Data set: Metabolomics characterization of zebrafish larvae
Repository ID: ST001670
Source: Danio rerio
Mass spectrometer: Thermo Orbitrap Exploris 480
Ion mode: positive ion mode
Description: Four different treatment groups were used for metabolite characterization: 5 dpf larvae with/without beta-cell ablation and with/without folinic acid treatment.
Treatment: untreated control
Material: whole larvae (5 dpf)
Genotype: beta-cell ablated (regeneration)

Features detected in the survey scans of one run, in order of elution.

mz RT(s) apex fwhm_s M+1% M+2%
197.117 166 6.6e4 7 - -
298.222 166 6.6e4 4 - -
805.550 166 6.5e4 7 - -
382.244 166 6.4e4 3 - -
492.324 166 6.4e4 3 - -
682.541 166 6.3e4 11 - -
144.982 167 6.9e5 16 - -
342.249 167 2.0e5 5 - -
722.440 167 1.4e5 4 42 -
792.577 167 1.3e5 14 45 -
313.075 167 1.2e5 13 - -
532.312 167 1.1e5 3 - -
305.153 167 1.1e5 3 - -
348.127 167 1.1e5 4 - -
260.149 167 1.1e5 7 - -
463.129 167 1.1e5 3 - -
189.123 168 1.7e5 4 - -
889.652 168 7.2e4 24 - -
366.137 168 6.6e4 3 - -
222.070 168 3.1e5 4 - -
366.202 168 2.7e5 4 - -
309.052 168 2.5e5 4 - -
247.111 168 2.1e5 4 - -
820.476 168 2.0e5 4 45 -
428.312 168 1.8e5 4 - -
285.222 168 1.5e5 5 - -
756.480 168 1.5e5 4 33 -
296.170 168 1.4e5 4 - -
552.293 168 1.4e5 4 - -
208.133 168 1.4e5 4 - -
325.222 168 1.3e5 6 - -
363.220 168 1.1e5 3 - -
225.112 168 1.0e5 5 - -
386.275 168 1.0e5 7 - -
576.338 168 8.1e4 3 - -
213.123 168 7.6e4 3 - -
380.182 169 5.4e5 3 20 -
422.384 169 4.6e5 9 26 -
652.538 169 3.1e5 13 37 -
577.519 169 3.0e5 14 - -
536.252 169 3.0e5 3 32 -
239.103 169 2.7e5 5 - -
876.537 169 2.4e5 6 54 -
752.486 169 2.3e5 4 42 -
565.139 169 2.1e5 3 - -
205.159 169 2.0e5 3 - -
272.259 169 1.8e5 3 - -
242.175 169 1.5e5 3 - -
801.684 169 1.5e5 3 - -
620.365 169 1.5e5 3 - -
812.543 169 1.4e5 11 44 -
702.470 169 1.3e5 5 - -
266.106 169 1.3e5 4 - -
432.223 169 1.2e5 3 - -
334.331 169 1.2e5 6 - -
447.182 169 1.2e5 3 - -
612.411 169 1.1e5 5 - -
674.439 169 9.0e4 3 - -
398.275 169 8.8e4 3 - -
780.481 169 8.2e4 3 - -
251.139 169 7.3e4 4 - -
374.211 169 7.1e4 3 - -
604.538 169 6.9e4 12 - -
207.102 169 6.6e4 3 - -
213.148 169 6.4e4 9 - -
257.092 170 5.5e5 3 - -
200.164 170 5.0e5 3 - -
762.529 170 4.9e5 16 41 -
839.558 170 4.8e5 15 - -
315.173 170 4.0e5 4 21 -
547.194 170 3.2e5 3 - -
245.138 170 3.1e5 4 - -
286.102 170 2.6e5 6 - -
298.101 170 2.5e5 5 - -
288.219 170 2.0e5 4 - -
466.410 170 1.9e5 8 - -
333.173 170 1.9e5 5 - -
268.090 170 1.8e5 4 - -
814.523 170 1.8e5 4 41 -
170.154 170 1.4e5 3 - -
280.175 170 1.2e5 5 - -
288.181 170 1.2e5 7 - -
476.149 170 1.2e5 4 - -
204.123 170 1.1e5 3 - -
356.132 170 1.1e5 3 - -
248.095 170 1.1e5 3 - -
254.160 170 9.0e4 4 - -
430.301 170 8.6e4 3 - -
263.149 170 7.5e4 3 - -
397.110 170 7.3e4 3 - -
299.103 170 6.5e5 3 15 -
887.564 170 4.4e5 9 - -
580.148 170 3.6e5 3 39 -
358.140 170 2.4e5 5 - -
270.191 170 2.2e5 4 - -
324.138 170 2.1e5 3 - -
427.353 170 2.0e5 3 - -
447.132 170 1.7e5 3 - -
209.138 170 1.5e5 5 - -
459.146 170 1.5e5 3 - -
253.165 170 1.3e5 3 - -
664.391 170 1.1e5 3 - -
759.638 170 1.1e5 3 - -
172.097 170 1.1e5 4 - -
316.112 170 1.0e5 3 - -
478.164 170 6.8e4 5 - -
660.423 170 6.7e4 3 - -
378.358 171 6.2e5 14 23 -
596.334 171 4.6e5 4 38 -
361.331 171 4.5e5 14 25 -
313.148 171 3.4e5 4 - -
610.351 171 2.2e5 3 - -
361.107 171 1.9e5 3 - -
148.039 171 1.8e5 10 - -
636.423 171 1.5e5 5 - -
405.357 171 1.4e5 7 - -
358.111 171 1.4e5 5 - -
223.154 171 1.3e5 3 - -
379.300 171 1.3e5 3 - -
258.170 171 1.3e5 3 - -
529.364 171 1.3e5 3 - -
297.080 171 1.2e5 10 - -
694.466 171 1.2e5 3 - -
510.437 171 1.1e5 11 - -
443.170 171 9.9e4 3 - -
676.454 171 9.9e4 7 - -
237.123 171 9.7e4 7 - -
384.259 171 7.9e4 3 - -
678.470 171 7.4e4 4 - -
650.439 172 6.2e5 5 53 -
433.167 172 5.6e5 3 - -
160.133 172 5.1e5 3 - -
269.071 172 3.6e5 3 - -
377.157 172 3.4e5 3 - -
432.249 172 1.9e5 3 - -
550.349 172 1.6e5 3 - -
175.086 172 1.5e5 3 - -
210.149 172 1.3e5 5 - -
314.218 172 1.2e5 5 - -
622.407 172 1.2e5 4 - -
620.392 172 1.1e5 3 - -
340.233 172 1.1e5 5 - -
648.424 172 9.0e4 4 - -
358.244 172 8.9e4 4 - -
652.361 172 8.1e4 3 - -
580.361 172 5.5e5 3 37 -
434.174 172 5.1e5 3 - -
278.088 172 5.0e5 4 - -
228.159 172 4.5e5 3 - -
474.357 172 3.4e5 3 - -
636.358 172 3.2e5 3 - -
533.326 172 2.5e5 4 - -
448.343 172 2.4e5 3 - -
606.377 172 1.8e5 3 - -
179.078 172 1.7e5 4 - -
548.306 172 1.6e5 3 - -
412.342 172 1.6e5 3 - -
483.380 172 1.6e5 3 - -
489.369 172 1.5e5 3 - -
503.348 172 1.5e5 3 - -
480.278 172 1.5e5 4 - -
310.132 172 1.4e5 3 - -
328.233 172 1.4e5 3 - -
676.419 172 1.4e5 3 - -
402.270 172 1.1e5 4 - -
399.358 172 9.9e4 3 - -
413.269 172 9.2e4 3 - -
323.207 172 8.4e4 3 - -
398.327 173 6.5e5 3 30 -
359.258 173 5.7e5 3 31 -
450.358 173 5.4e5 3 28 -
636.315 173 5.1e5 3 28 -
516.309 173 4.8e5 3 24 -
482.324 173 4.4e5 3 - -
433.306 173 4.4e5 3 - -
489.096 173 4.2e5 3 32 -
372.311 173 4.1e5 3 - -
445.107 173 4.0e5 3 - -
184.073 173 3.7e5 3 - -
546.355 173 3.5e5 3 - -
556.339 173 3.4e5 3 - -
268.118 173 3.4e5 4 - -
370.295 173 3.1e5 3 - -
358.295 173 3.1e5 3 - -
308.070 173 3.1e5 3 - -
630.422 173 3.1e5 4 35 -
508.341 173 3.0e5 3 - -
256.090 173 2.9e5 4 - -
356.280 173 2.8e5 3 - -
457.363 173 2.7e5 3 - -
371.327 173 2.6e5 3 - -
385.274 173 2.5e5 3 - -
621.304 173 2.4e5 3 - -
413.337 173 2.3e5 3 - -
666.434 173 2.3e5 3 43 -
528.273 173 2.3e5 3 - -
361.274 173 2.2e5 4 - -
680.386 173 2.2e5 3 - -
478.293 173 2.2e5 3 - -
392.280 173 2.1e5 3 - -
350.171 173 2.0e5 4 - -
493.339 173 2.0e5 3 - -
422.327 173 1.9e5 3 - -
335.189 173 1.9e5 3 - -
142.087 173 1.9e5 3 - -
508.221 173 1.8e5 3 - -
524.299 173 1.8e5 4 - -
506.325 173 1.8e5 3 - -
448.035 173 1.8e5 3 - -
628.406 173 1.7e5 2 - -
492.309 173 1.7e5 3 - -
636.389 173 1.7e5 3 - -
562.287 173 1.6e5 2 - -
240.232 173 1.6e5 3 - -
243.059 173 1.6e5 3 - -
584.334 173 1.6e5 3 - -
267.180 173 1.5e5 5 - -
366.264 173 1.5e5 2 - -
638.330 173 1.5e5 3 - -
480.308 173 1.5e5 3 - -
481.365 173 1.4e5 3 - -
627.294 173 1.4e5 2 - -
396.311 173 1.4e5 3 - -
437.338 173 1.4e5 3 - -
377.144 173 1.4e5 3 - -
313.274 173 1.4e5 3 - -
724.413 173 1.3e5 4 - -
259.202 173 1.2e5 3 - -
614.427 173 1.2e5 4 - -
510.355 173 1.2e5 3 - -
622.372 173 1.2e5 3 - -
462.321 173 1.2e5 3 - -
573.303 173 1.1e5 3 - -
228.113 173 1.0e5 3 - -
591.353 173 1.0e5 4 - -
232.191 173 1.0e5 4 - -
397.311 173 9.9e4 5 - -
480.345 173 9.5e4 3 - -
604.359 173 9.4e4 5 - -
230.140 173 9.0e4 11 - -
606.296 173 8.4e4 3 - -
339.288 173 8.3e4 8 - -
863.565 173 8.3e4 21 - -
304.158 173 7.8e4 7 - -
588.366 173 7.8e4 5 - -
603.293 174 3.3e5 4 - -
454.293 174 2.9e5 3 - -
596.354 174 2.8e5 3 - -
196.097 174 1.9e5 3 - -
304.300 174 1.7e5 4 - -
601.334 174 1.6e5 3 - -
564.307 174 1.6e5 3 - -
502.293 174 1.5e5 4 - -
553.200 174 1.4e5 3 - -
583.324 174 1.3e5 4 - -
100.076 174 1.1e5 4 - -
393.285 174 1.3e5 4 - -
181.029 175 1.6e5 12 - -
324.130 175 8.4e4 5 - -
808.512 175 8.1e4 5 - -
395.295 175 7.1e4 8 - -
464.131 176 3.3e5 5 - -
277.158 176 1.6e5 3 - -
393.152 176 1.1e5 8 - -
311.196 176 1.1e5 5 - -
320.107 176 1.0e5 5 - -
291.154 176 9.9e4 4 - -
346.310 176 9.9e4 3 - -
364.142 176 9.2e4 8 - -
379.249 176 7.9e4 6 - -
696.438 176 7.9e4 5 - -
202.073 176 7.3e4 5 - -
284.331 176 7.0e4 3 - -
376.260 176 6.9e4 9 - -
445.288 176 6.8e4 3 - -
313.155 176 6.3e4 3 - -
432.134 177 2.7e5 4 - -
245.186 177 2.5e5 4 - -
330.337 177 2.1e5 6 23 -
89.107 177 1.2e5 27 - -
652.412 177 1.2e5 6 - -
423.275 177 6.7e4 6 - -
350.121 177 6.6e4 10 - -
604.539 177 6.4e4 14 - -
85.076 177 6.6e5 3 - -
850.560 177 1.9e5 19 52 -
191.091 177 1.3e5 16 - -
103.087 177 9.2e4 6 - -
116.071 177 8.9e4 42 - -
317.305 179 2.3e5 16 21 -
564.359 179 2.3e5 8 29 -
608.386 179 1.6e5 8 34 -
302.086 179 1.6e5 17 - -
202.144 179 1.2e5 12 - -
334.332 179 1.1e5 9 - -
242.065 179 8.2e4 18 - -
238.093 179 7.9e4 17 - -
692.407 179 7.5e4 8 - -
648.379 179 7.5e4 8 - -
246.206 179 4.8e5 50 - -
746.533 179 4.8e5 21 46 12
316.212 179 4.5e5 4 18 -
476.307 179 4.0e5 15 26 -
310.311 179 2.7e5 8 19 -
603.535 179 1.8e5 21 - -
854.575 179 1.5e5 23 49 20
197.092 179 1.4e5 11 - -
184.133 179 1.2e5 14 - -
336.326 179 1.1e5 14 26 -
334.059 179 1.1e5 17 - -
146.064 179 9.6e4 49 - -
316.223 179 7.1e4 6 - -
653.551 179 6.7e4 13 52 -
788.547 180 2.0e5 23 43 -
295.165 180 1.0e5 3 - -
881.595 180 1.0e5 16 - -
97.040 181 1.4e5 48 - -
226.129 181 1.2e5 17 - -
432.280 181 4.8e5 31 22 -
263.142 181 2.0e5 4 - -
321.156 181 8.2e4 4 - -
880.591 182 2.1e5 15 - -
388.254 183 6.7e5 40 - -
277.138 183 9.3e4 19 - -
302.207 183 8.9e4 6 - -
371.228 183 8.7e4 30 - -
156.077 183 8.1e4 45 - -
231.084 183 6.5e4 18 - -
560.329 183 8.0e4 17 - -
790.519 183 7.6e4 19 - -
274.274 185 3.5e5 8 19 -
296.215 185 8.5e4 6 - -
247.210 185 7.7e4 49 - -
524.452 186 1.1e5 17 36 -
816.537 186 8.6e4 22 - -
297.124 186 7.4e4 24 - -
349.183 186 6.3e4 27 - -
480.426 186 1.8e5 17 33 -
389.258 186 1.1e5 41 - -
125.071 186 6.7e4 43 - -
568.479 187 6.9e4 19 40 -
436.400 188 4.1e5 17 27 -
327.201 188 2.0e5 38 18 -
371.101 188 1.8e5 17 28 18
631.194 188 1.5e5 17 37 -
870.564 188 1.0e5 17 - -
387.112 188 1.0e5 11 - -
223.064 188 8.4e4 19 - -
776.545 188 7.4e4 19 51 -
704.487 188 6.8e4 17 - -
419.373 188 1.8e5 17 29 -
748.476 188 7.5e4 19 44 -
401.276 188 6.8e4 6 - -
346.234 190 1.2e5 12 - -
546.488 190 7.3e4 26 - -
355.070 190 6.8e4 17 - -
376.350 190 2.6e5 17 - -
732.481 190 1.4e5 16 - -
678.471 190 1.2e5 25 41 -
247.094 190 9.1e4 43 - -
345.232 191 1.4e5 37 - -
420.405 193 1.6e5 17 - -
283.175 194 4.8e5 35 - -
284.207 194 2.5e5 21 - -
397.329 194 1.6e5 16 - -
190.065 195 3.1e5 27 - -
197.127 195 7.6e4 27 - -
124.087 195 2.6e5 3 - -
305.157 195 1.1e5 26 - -
257.179 196 1.5e5 30 20 -
840.569 196 1.5e5 45 - -
240.181 197 5.5e5 20 11 -
864.575 197 4.4e5 22 - -
226.165 197 2.5e5 17 - -
261.131 197 2.4e5 23 - -
270.191 197 8.8e4 21 - -
865.579 199 2.5e5 24 - -
454.389 199 1.9e5 12 29 -
443.385 199 1.7e5 19 29 -
233.079 199 1.3e5 21 - -
841.577 199 6.5e4 28 - -
246.243 199 6.4e4 24 - -
414.358 199 1.5e5 19 - -
177.112 199 1.3e5 26 - -
872.580 199 1.2e5 14 48 19
582.494 199 6.6e4 16 - -
680.481 199 6.6e4 48 - -
277.105 199 6.3e4 21 - -
112.051 200 9.9e4 47 - -
762.491 200 6.6e4 14 37 -
101.071 201 1.9e5 3 - -
217.155 201 1.1e5 21 - -
252.109 201 9.5e4 47 - -
195.113 201 6.9e4 13 - -
538.468 201 1.1e5 16 - -
471.416 201 8.3e4 12 - -
866.577 201 8.3e4 23 - -
747.574 201 7.3e4 29 - -
605.551 202 1.4e5 21 - -
364.100 202 9.0e4 27 - -
